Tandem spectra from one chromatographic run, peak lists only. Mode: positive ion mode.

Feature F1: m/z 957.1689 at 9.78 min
87.0441 81
117.0929 27
175.1278 13
177.1254 13
190.9021 19
200.1299 16
203.1254 22
233.1788 12
337.1040 20
371.2326 14
417.2483 12
873.0798 19
898.9307 18
899.2845 19
899.9384 16
936.6392 33
937.1335 26
937.6373 20
938.1467 14
954.6876 25
955.1837 18
957.1620 100

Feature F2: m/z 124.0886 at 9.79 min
83.0566 2
105.8473 3
124.0872 100

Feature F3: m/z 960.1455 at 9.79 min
81.0299 2
87.0429 9
117.0902 6
175.1355 4
203.1292 4
273.1896 3
793.5135 3
872.5868 4
873.5933 2
936.6407 5
937.1375 9
937.6378 5
938.1409 2
955.7028 4
956.2006 3
956.6314 3
957.1658 41
957.3069 3
957.4326 2
957.6661 32
958.1746 27
960.1460 100

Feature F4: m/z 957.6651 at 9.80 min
81.0294 19
87.0437 68
99.0778 10
117.0880 26
175.1331 21
203.1245 15
337.1030 17
451.2912 10
621.4241 12
861.2573 10
936.6317 33
937.0712 12
937.1370 56
937.6459 26
952.2090 10
954.6027 12
954.6942 14
955.1370 10
955.1920 19
955.6893 25
955.9933 11
957.6629 100

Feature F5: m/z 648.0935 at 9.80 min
81.0321 6
87.0419 11
99.0815 6
117.0917 10
157.1033 5
175.1341 8
186.1321 5
200.1227 5
229.1482 3
234.1821 4
244.1715 3
247.8327 4
257.1617 5
334.8865 4
337.1049 100
338.1106 17
422.2838 3
632.4229 6
632.7547 4
644.4631 3
646.1038 7
646.4222 7

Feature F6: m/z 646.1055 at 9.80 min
81.0319 12
87.0443 34
90.9783 12
101.1012 17
117.0909 16
175.1345 14
186.1264 12
200.1237 13
233.1796 14
247.8297 16
273.1873 12
286.8644 14
337.1053 100
632.4371 9
637.4501 10
642.4865 9
644.4549 14

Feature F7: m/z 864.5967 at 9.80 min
87.0433 11
117.0896 10
157.1155 10
233.1737 11
302.2055 8
331.2263 9
365.1381 11
367.1617 11
514.8414 8
692.4550 10
785.9974 9
786.0400 16
830.4442 8
860.2413 15
860.5698 37
860.9182 17
860.9794 9
861.2643 22
861.5911 20
862.1429 18
862.6284 22
864.6020 100

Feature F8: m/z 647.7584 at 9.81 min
81.0312 6
87.0440 10
117.0903 8
175.1332 6
186.1234 7
200.1215 5
233.1722 4
244.1644 7
247.8308 6
267.8479 5
305.8781 5
316.2410 4
337.1056 100
338.1059 9
365.1357 4
387.2629 4
505.3377 4
603.4106 5
632.0806 4
641.1133 4
645.7729 12
647.7631 72

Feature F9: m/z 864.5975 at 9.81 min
87.0450 6
99.0815 8
115.0761 5
337.0926 5
360.2587 7
365.1380 6
401.2748 5
473.9820 5
698.4545 5
780.0703 5
860.2566 6
860.5179 5
860.5939 10
860.9148 36
861.2536 16
861.5276 5
861.6017 14
862.0727 8
862.1339 11
862.6271 22
862.7973 5
864.5959 100

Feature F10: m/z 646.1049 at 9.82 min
87.0428 24
186.1259 17
200.1167 11
203.1295 12
215.1470 15
233.1743 10
273.1832 12
286.8597 11
302.7099 10
319.2112 10
337.1046 100
338.1055 9
371.2495 16
380.2455 12
389.2637 11
525.3454 11
583.7824 11
589.3647 13
632.4383 10
641.1064 12
643.4855 12
646.1119 31

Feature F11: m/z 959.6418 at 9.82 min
81.0298 3
87.0440 11
145.0878 2
203.1285 3
241.1045 1
261.1718 3
331.2312 1
337.1011 2
765.4957 2
874.0906 1
936.6348 8
937.1461 5
937.6318 4
938.1303 4
955.1825 2
955.6232 1
955.6774 2
957.1621 27
957.5870 2
957.6673 31
958.0223 2
959.6392 100

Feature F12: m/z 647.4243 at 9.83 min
87.0425 8
99.0420 5
99.0766 6
117.0922 8
175.1329 6
186.1217 6
229.1400 5
247.8328 6
305.8745 6
337.1039 83
338.1151 5
371.2431 7
389.2593 5
447.2872 7
487.3372 5
587.5518 5
601.3947 5
618.5157 6
641.1183 5
645.4498 5
645.7795 8
647.4312 100

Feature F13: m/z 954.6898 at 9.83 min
81.0321 23
87.0433 100
117.0902 37
145.0847 20
226.1248 12
261.1725 22
365.1352 18
371.2403 16
417.2597 17
445.2748 21
591.3743 20
823.5338 13
881.5969 13
908.1160 13
913.6360 14
914.1407 12
936.6382 50
937.1410 49
937.6417 40
952.6208 16
953.1829 18
954.6891 36

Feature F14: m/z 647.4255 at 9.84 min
81.0313 12
87.0443 18
117.0868 5
175.1347 6
200.1222 6
203.1260 5
229.1420 6
233.1821 4
244.1649 5
247.8323 6
257.1590 4
337.1029 89
338.1090 13
483.0026 4
496.3275 3
603.4088 4
632.4227 3
632.7579 7
644.4435 4
645.2687 3
645.7689 6
647.4255 100

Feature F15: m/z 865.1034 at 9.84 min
157.1213 5
224.1654 5
318.2209 5
337.1129 5
365.1353 10
389.3003 4
533.2592 6
563.3813 4
592.2714 4
593.2718 4
844.0695 4
848.4832 5
860.5932 6
860.9207 7
861.2466 15
861.6125 9
862.1291 8
862.6141 12
863.0938 6
863.1404 6
863.5645 26
865.0966 100

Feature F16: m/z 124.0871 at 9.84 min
116.9719 2
124.0865 100

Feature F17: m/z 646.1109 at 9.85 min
81.0328 24
87.0436 48
102.9997 9
117.0883 9
137.1081 12
200.1226 12
233.1744 12
244.1692 36
257.1714 10
258.1609 15
283.2608 12
331.7248 10
337.1018 100
365.1426 12
380.2453 13
408.2769 10
415.2244 11
417.2455 15
423.2787 11
559.8712 9
643.4869 16
646.1152 17

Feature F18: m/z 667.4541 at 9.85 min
117.0920 9
157.1213 7
175.1380 6
215.1459 8
233.1727 6
284.8179 5
286.8623 8
383.2624 5
423.2437 4
447.2997 4
547.1193 4
565.9276 5
634.3248 5
647.4410 8
647.6562 5
650.6815 4
664.4460 7
665.5459 6
665.5873 6
665.7953 13
665.9490 11
667.4563 100

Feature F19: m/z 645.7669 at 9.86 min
81.0317 27
87.0442 32
99.0784 13
101.0594 11
117.0907 14
145.0842 12
175.1346 26
215.1471 13
229.1423 15
247.8219 13
255.1592 11
287.1863 11
296.1971 12
337.1041 100
366.1346 10
423.7743 13
475.2831 23
632.0919 17
632.4352 13
642.4796 13
643.4257 17
643.6097 15

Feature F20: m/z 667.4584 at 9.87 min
87.0439 4
117.0887 5
186.1300 12
200.1217 4
233.1807 4
247.8288 7
248.1687 8
267.1731 4
302.2103 5
321.8518 4
365.1325 7
503.3253 6
612.4108 5
627.4227 4
661.5248 5
663.4209 5
664.4677 4
665.1410 7
665.3564 4
665.6578 6
665.8857 4
667.4565 100

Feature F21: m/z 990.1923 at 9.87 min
157.1044 8
198.1247 6
233.1708 8
331.2227 7
387.2599 7
427.8184 6
661.4387 6
823.5606 7
860.2110 7
936.3720 6
959.6138 13
960.1454 10
960.6451 16
986.1884 8
986.7176 10
987.2222 17
987.7079 23
988.1827 8
988.2209 14
988.4525 7
988.6766 44
990.1926 100

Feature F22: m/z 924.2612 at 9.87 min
167.0569 10
281.0504 12
285.0115 16
299.0632 19
301.0547 8
341.0204 9
355.0735 32
356.0688 10
359.0276 17
371.1034 15
372.1003 9
373.0880 14
429.0842 12
430.0880 15
445.1215 8
677.9689 7
789.9767 11
844.0705 9
919.9896 8
921.6243 9
922.0143 100
924.2693 13

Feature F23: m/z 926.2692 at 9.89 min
223.0644 15
225.0426 19
262.8950 11
285.0082 14
299.0591 42
355.0715 28
356.0753 24
359.0287 25
360.0349 13
371.1035 46
372.1007 10
373.0859 12
429.0855 13
430.0861 10
445.1070 11
446.1307 10
677.9826 11
844.5807 10
922.0082 100
922.6314 10
923.0212 44
924.0103 11

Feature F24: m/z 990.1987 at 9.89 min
117.0908 7
175.1315 8
283.1547 4
307.2222 3
337.1071 5
338.0964 5
487.3109 6
787.5685 4
901.6102 5
930.2126 4
959.6482 4
960.1288 7
966.1561 8
986.1828 10
986.6938 13
987.1873 11
987.7031 12
988.0850 4
988.2139 8
988.4906 5
988.6743 19
990.1876 100

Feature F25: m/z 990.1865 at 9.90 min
87.0423 4
175.1322 4
244.1632 4
271.1450 4
311.1333 4
313.1922 6
429.2822 6
760.2029 4
873.0908 3
938.7646 4
959.6453 9
968.9195 4
971.3255 5
986.1799 8
986.6971 7
987.1223 5
987.1996 16
987.7089 16
988.0751 4
988.2049 8
988.6575 28
990.1878 100

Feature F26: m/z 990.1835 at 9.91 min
81.0322 6
87.0439 3
118.9699 3
123.0410 3
145.0803 3
175.1335 4
614.7791 3
873.6197 4
931.1435 3
943.0977 3
959.6442 5
967.1851 3
985.7518 3
986.1815 6
986.3657 3
986.6672 4
987.2122 12
987.5975 4
987.7050 13
988.2122 12
988.5002 3
990.1852 100

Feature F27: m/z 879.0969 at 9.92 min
103.0283 8
107.9689 8
128.9574 7
161.0076 12
206.1369 7
292.7048 8
302.2042 8
337.0908 11
548.9787 7
709.4300 8
757.5079 9
801.8228 8
834.0702 7
843.5744 7
856.6069 9
874.5952 7
875.7799 7
876.1170 35
876.6253 23
877.1234 13
877.5912 8
879.0963 100

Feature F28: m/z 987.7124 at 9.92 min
117.1005 20
215.1478 17
291.2285 17
291.8512 15
302.7095 16
308.0648 16
310.0652 23
337.1001 41
389.2597 28
418.7862 15
511.1861 15
566.9664 15
902.1127 15
924.8377 17
939.3289 16
959.6518 18
960.1500 33
966.1639 75
966.6867 37
985.1610 19
986.1837 41
987.7107 100

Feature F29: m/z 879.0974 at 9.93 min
87.0426 10
119.0882 7
157.1250 11
215.1647 11
389.2480 7
423.2616 7
617.9073 7
668.4813 9
699.9684 8
777.5427 12
848.7889 8
855.5981 11
865.6444 7
871.7192 9
873.4125 7
874.6016 11
875.1020 9
876.1191 47
876.6171 57
877.1232 31
877.3271 9
879.1011 100

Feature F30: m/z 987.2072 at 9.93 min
81.0304 44
87.0436 70
175.1349 51
186.1225 28
203.1266 49
233.1669 42
255.1608 28
329.1922 27
389.2513 45
447.2972 43
603.3969 41
698.9680 33
719.4897 30
766.4951 31
901.5972 51
902.6112 45
966.1570 42
966.3133 30
966.6654 36
983.1470 44
985.2266 28
987.2065 100

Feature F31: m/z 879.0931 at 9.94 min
99.0788 6
157.1239 5
175.1333 6
337.1065 11
429.2906 5
590.9324 5
745.1475 7
798.3726 5
835.5807 6
855.5870 13
856.0969 15
874.9271 6
875.1044 8
875.5699 6
875.6103 7
876.1161 32
876.6181 36
876.7631 5
877.0335 6
877.1212 16
877.4724 8
879.0945 100

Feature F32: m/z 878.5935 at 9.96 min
99.0803 4
117.0909 4
157.1261 8
175.1363 4
223.1138 5
487.3393 3
756.5284 5
821.8981 4
855.5945 5
856.0905 6
860.2604 4
860.9307 5
874.1110 5
874.6053 14
875.0999 4
875.5984 7
876.1226 42
876.6196 37
876.7607 3
876.9254 4
877.0198 4
878.5953 100

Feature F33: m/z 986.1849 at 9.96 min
87.0442 23
117.0923 42
203.1266 30
244.1721 34
287.1817 22
457.2726 29
458.2950 21
505.3310 30
573.3517 24
679.4032 24
719.4815 25
816.8856 23
824.5342 20
901.8281 23
902.0979 51
937.6287 23
947.5695 22
965.6582 38
966.1638 53
966.7181 23
984.2127 28
986.1859 100

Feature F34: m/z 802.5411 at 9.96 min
87.0443 37
172.9874 7
175.1312 10
325.2138 7
337.1033 11
338.1073 8
385.0358 8
394.2388 7
515.4198 7
554.9938 6
668.1475 7
671.5405 9
688.1343 7
764.9490 7
781.9366 7
783.5052 18
798.5574 9
799.5587 14
800.5427 25
800.8887 48
800.9717 8
802.5441 100

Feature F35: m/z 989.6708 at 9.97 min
81.0302 2
87.0441 9
117.0906 4
200.1239 2
233.1779 3
331.2061 2
389.2537 2
668.1171 2
708.4962 2
777.5305 2
936.6302 3
937.9597 3
960.6464 2
965.6554 7
966.1101 2
966.1619 5
985.7297 2
986.1916 15
986.6876 25
987.2006 24
987.7054 21
989.6805 100

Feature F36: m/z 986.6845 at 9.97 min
87.0447 74
99.0793 12
117.0938 18
175.1344 33
268.9470 13
278.8499 12
288.8874 12
422.2594 11
429.2823 11
591.3563 13
829.0511 11
897.2480 12
902.5778 13
908.1293 12
942.6591 13
965.6683 30
966.1601 37
966.6595 12
982.6425 21
983.7043 15
984.7156 26
986.6840 100

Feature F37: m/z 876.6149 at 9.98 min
337.1018 15
371.2408 14
459.2209 12
460.2273 29
461.2321 15
534.2561 30
535.2485 15
559.5205 16
592.2648 26
593.2747 62
594.2811 87
595.2805 47
817.5764 12
855.5742 15
856.1004 22
872.5046 17
872.5834 95
873.0830 80
873.5083 13
873.5809 100
874.1101 63
874.5936 57

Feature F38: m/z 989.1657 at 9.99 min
81.0315 2
87.0453 16
200.1264 2
203.1280 2
205.1347 2
233.1739 2
258.1670 2
273.1842 2
337.1092 2
389.2594 2
937.1378 2
965.6542 6
966.1672 7
966.6590 3
967.1552 7
967.6622 2
984.7509 2
985.2011 3
986.1887 27
986.6874 28
987.1893 26
989.1639 100

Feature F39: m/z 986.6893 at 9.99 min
81.0303 10
87.0445 30
117.0904 13
175.1378 9
203.1281 24
291.2176 9
359.2066 9
399.2448 9
445.2789 9
765.4996 10
901.6003 11
936.6093 13
937.1262 12
965.6506 33
966.1611 31
966.6597 17
982.6685 9
983.0096 10
983.7167 18
984.2126 17
984.7035 15
986.6832 100

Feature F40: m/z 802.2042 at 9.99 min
81.0303 11
87.0442 29
117.0903 21
200.1203 18
278.9296 9
319.2123 9
337.1065 13
559.8673 9
562.7979 11
728.4299 10
734.1642 10
735.4566 16
763.0620 9
764.6076 10
783.8875 10
786.8699 11
787.2197 9
799.5549 28
799.6064 9
800.4568 9
800.5565 37
802.1982 100

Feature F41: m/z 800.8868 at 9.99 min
87.0431 58
117.0917 37
157.1210 31
183.0538 28
394.2495 28
423.2740 41
452.2864 47
457.3885 30
458.2971 43
630.9473 28
684.0745 28
684.9929 40
709.7314 28
731.1403 30
741.4023 33
759.5349 28
797.3097 28
797.8523 35
798.4618 47
798.5880 30
799.0807 32
800.8886 100

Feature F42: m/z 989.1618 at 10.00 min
81.0321 1
87.0418 7
88.0460 1
99.0803 2
117.0918 4
302.7034 2
371.2418 1
735.4830 1
777.5475 1
909.1207 2
936.5958 1
937.6355 1
965.6539 8
966.1615 7
966.6630 5
967.1635 3
986.1869 24
986.2892 1
986.6896 25
987.1952 26
987.5197 2
989.1631 100

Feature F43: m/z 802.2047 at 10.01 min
81.0288 19
87.0428 51
107.9669 12
159.1021 12
200.1309 13
337.1081 18
341.1954 16
356.2249 13
417.2460 15
452.2889 15
452.7901 13
776.2183 15
783.5365 14
798.5660 12
798.8542 16
798.8851 16
799.2420 25
799.6980 12
799.7697 13
799.9744 16
800.5552 70
802.2126 100

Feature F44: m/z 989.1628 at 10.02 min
81.0325 2
87.0439 8
87.0731 1
117.0927 3
203.1290 2
261.1695 1
357.0089 1
365.1323 2
399.2449 2
765.4827 1
945.6793 1
965.6516 7
966.1508 5
966.6738 5
967.1664 2
986.0647 1
986.1880 21
986.2807 2
986.6831 34
987.1941 23
987.6359 4
989.1620 100

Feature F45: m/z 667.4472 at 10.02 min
81.0321 4
87.0431 19
117.0954 8
186.1225 6
215.1410 3
229.1431 5
261.1685 3
267.1805 3
273.1836 5
305.8804 3
306.2072 3
325.2128 3
389.2572 3
496.3311 4
525.3438 3
568.3763 3
651.7650 3
665.1260 9
665.4388 5
665.7500 3
665.7944 3
667.4493 100

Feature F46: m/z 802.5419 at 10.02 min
87.0443 25
115.0734 7
226.9487 7
258.1602 12
261.1693 11
315.1994 7
352.8066 7
417.2559 8
517.1556 7
584.9611 8
661.4550 7
742.6089 7
765.4943 6
768.5276 9
785.9600 11
787.2180 11
798.9141 6
799.5596 7
799.8996 9
800.5461 57
800.8928 37
802.5375 100

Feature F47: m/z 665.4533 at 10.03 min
81.0297 30
87.0442 100
117.0904 43
186.1278 31
187.1295 28
200.1208 47
244.1660 19
248.1632 26
267.1773 29
311.2914 19
359.2077 19
371.2420 23
452.2984 20
487.3265 21
660.1271 31
662.9437 24
663.4700 21
665.4553 97

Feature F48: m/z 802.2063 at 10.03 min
81.0328 8
87.0447 36
198.1210 7
200.1013 7
226.9549 7
273.2060 7
276.8466 7
365.1252 9
369.1718 7
387.2257 11
394.2490 7
475.2865 7
524.8397 7
565.3427 7
588.8967 6
725.8344 7
734.3992 7
799.2260 7
799.5240 9
799.5566 15
800.5516 32
802.1998 100

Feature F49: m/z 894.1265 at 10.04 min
87.0448 14
157.1237 11
186.1321 8
216.1479 8
235.1580 8
258.1666 13
285.2122 8
287.6942 10
337.0415 9
337.1007 8
351.1299 8
394.2582 8
447.2794 10
491.5141 8
539.2404 23
540.2539 13
615.2528 8
880.6180 8
891.1284 19
891.6313 16
892.1382 12
894.1193 100

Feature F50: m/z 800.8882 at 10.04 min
87.0447 31
99.0786 20
214.1299 18
229.1385 38
296.9893 16
341.1766 17
354.2476 23
442.2354 21
545.3718 17
563.9314 17
589.1472 17
713.8273 20
733.4449 20
735.1866 19
744.4888 17
748.4870 23
765.3500 17
798.5943 21
798.8093 17
799.1932 27
799.2808 18
800.8857 100

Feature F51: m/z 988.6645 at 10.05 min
87.0437 9
88.0476 1
145.0872 2
175.1314 3
203.1359 2
229.1328 1
279.1801 1
337.1045 1
936.6411 1
959.6424 1
965.6543 7
966.0071 1
966.1766 4
966.6550 2
967.1604 2
968.1639 1
984.2053 2
986.0760 2
986.1852 29
986.5281 1
986.6834 26
988.6653 100

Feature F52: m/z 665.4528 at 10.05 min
81.0323 24
87.0451 100
115.0763 24
117.0889 51
200.1182 21
203.1286 22
229.1466 21
233.1748 30
244.1612 27
248.1478 19
267.1811 27
306.2004 18
371.2424 17
417.2452 18
510.8627 18
651.7825 20
662.4067 18
663.4625 48
665.4501 59

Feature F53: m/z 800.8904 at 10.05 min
81.0329 17
87.0430 13
115.0781 13
117.0950 12
203.1269 17
229.1491 13
287.6886 12
296.2028 14
337.1048 18
392.9249 12
403.2586 12
417.2535 12
481.3028 18
713.9614 11
720.4933 12
742.4633 12
786.8682 13
798.8945 21
799.2545 25
800.8806 100

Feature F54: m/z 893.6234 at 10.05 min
87.0417 6
99.0826 11
175.1304 7
229.1462 6
233.1755 10
258.1641 12
337.1030 7
539.2358 8
540.2360 8
558.8923 7
723.6041 6
729.1703 6
765.5384 6
814.5336 13
867.9492 7
875.2630 8
887.7444 6
889.3810 6
890.6929 7
891.1400 18
891.6608 20
893.6202 100

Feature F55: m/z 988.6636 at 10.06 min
81.0303 1
87.0440 5
117.0898 2
200.1236 3
203.1249 2
225.0449 1
234.1819 1
287.1827 2
936.6429 2
937.6281 2
965.6620 6
966.1649 6
966.6782 4
967.1562 2
967.6561 3
984.1863 2
985.5477 2
985.7243 1
986.1812 32
986.4671 1
986.6868 29
988.6613 100

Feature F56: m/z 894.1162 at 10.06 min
101.1014 6
157.1215 18
188.1141 6
207.1224 7
302.2047 6
352.7954 6
371.2360 6
390.8865 6
487.3355 8
539.2481 19
641.4441 8
670.9678 6
737.5015 6
814.5309 13
817.6050 6
841.2356 6
841.5775 7
890.5455 6
891.1396 12
891.6397 21
891.9573 6
894.1213 100

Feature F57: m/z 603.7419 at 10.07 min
90.9778 19
115.9702 14
186.2025 15
203.1268 18
235.1647 16
241.0160 22
311.0107 15
319.1985 17
337.1066 27
366.1537 14
444.9573 19
452.5256 15
540.4237 16
545.3699 15
546.3474 15
557.1693 25
562.5582 14
601.4157 15
601.4678 17
601.5441 29
601.9121 18
603.7490 100

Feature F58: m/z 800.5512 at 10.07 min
87.0449 57
95.0873 23
101.0925 37
117.0924 24
175.1267 33
200.1248 29
213.1085 26
226.9548 47
229.1449 28
337.1076 26
354.2424 30
371.2412 32
510.3528 22
572.4009 23
649.4135 22
665.8153 24
763.7656 21
777.5244 42
798.9030 52
800.5568 100

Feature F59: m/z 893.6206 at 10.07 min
157.1198 5
175.1333 4
255.1531 5
258.1626 6
316.2096 4
365.1575 4
411.2884 4
468.9608 4
480.3332 4
515.3167 4
539.2557 4
540.2319 7
587.0974 4
611.2136 5
637.5463 4
814.9708 4
815.5414 5
817.5583 4
890.6656 4
891.1328 19
891.6413 14
893.6246 100

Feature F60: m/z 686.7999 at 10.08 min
117.0889 12
186.1221 21
191.1246 16
193.1322 12
236.1759 14
287.1906 13
338.1076 11
339.3257 11
345.2258 12
345.7327 12
365.1319 11
538.7166 12
601.4141 11
643.4402 12
645.4348 14
666.7720 20
679.8263 16
683.0805 15
683.4402 23
684.4790 26
684.8013 19
686.7924 100

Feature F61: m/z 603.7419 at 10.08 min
101.0670 15
158.1245 12
158.9370 14
184.8842 13
185.8965 16
186.1147 14
197.0808 13
205.0841 14
248.9912 15
266.9846 12
313.1944 13
322.7302 15
337.1111 39
365.1269 18
366.1360 20
437.2223 13
492.2723 15
566.7719 14
601.3790 13
601.4533 29
601.5349 31
603.7488 100

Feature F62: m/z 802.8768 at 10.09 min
81.0307 8
87.0426 12
117.0887 13
185.1266 7
200.1276 8
203.1283 6
229.1443 7
234.1772 7
331.2351 7
337.0977 7
365.1365 7
515.3474 6
756.3362 8
787.5323 12
799.5491 9
800.3776 7
800.5502 39
800.8844 44
801.0420 11
801.1088 6
801.2163 20
802.8783 100

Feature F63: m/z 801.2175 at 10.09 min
87.0439 55
88.0434 21
200.1169 28
203.1273 25
226.9583 19
229.1372 26
258.1654 27
261.1686 19
315.1942 19
316.2061 23
327.2220 24
345.2332 20
475.2841 18
649.4465 22
745.1662 22
770.3287 22
797.5552 21
797.9185 27
798.8831 34
799.2328 34
799.5497 36
801.2182 100

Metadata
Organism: Homo sapiens
MS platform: maXis
Study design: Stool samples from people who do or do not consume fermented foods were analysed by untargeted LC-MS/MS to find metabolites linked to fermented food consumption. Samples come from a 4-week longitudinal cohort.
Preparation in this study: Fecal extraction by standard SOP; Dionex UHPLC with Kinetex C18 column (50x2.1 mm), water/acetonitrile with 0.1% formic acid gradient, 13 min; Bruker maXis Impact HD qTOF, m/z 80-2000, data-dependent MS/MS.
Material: feces
Title: Danone fermentation study
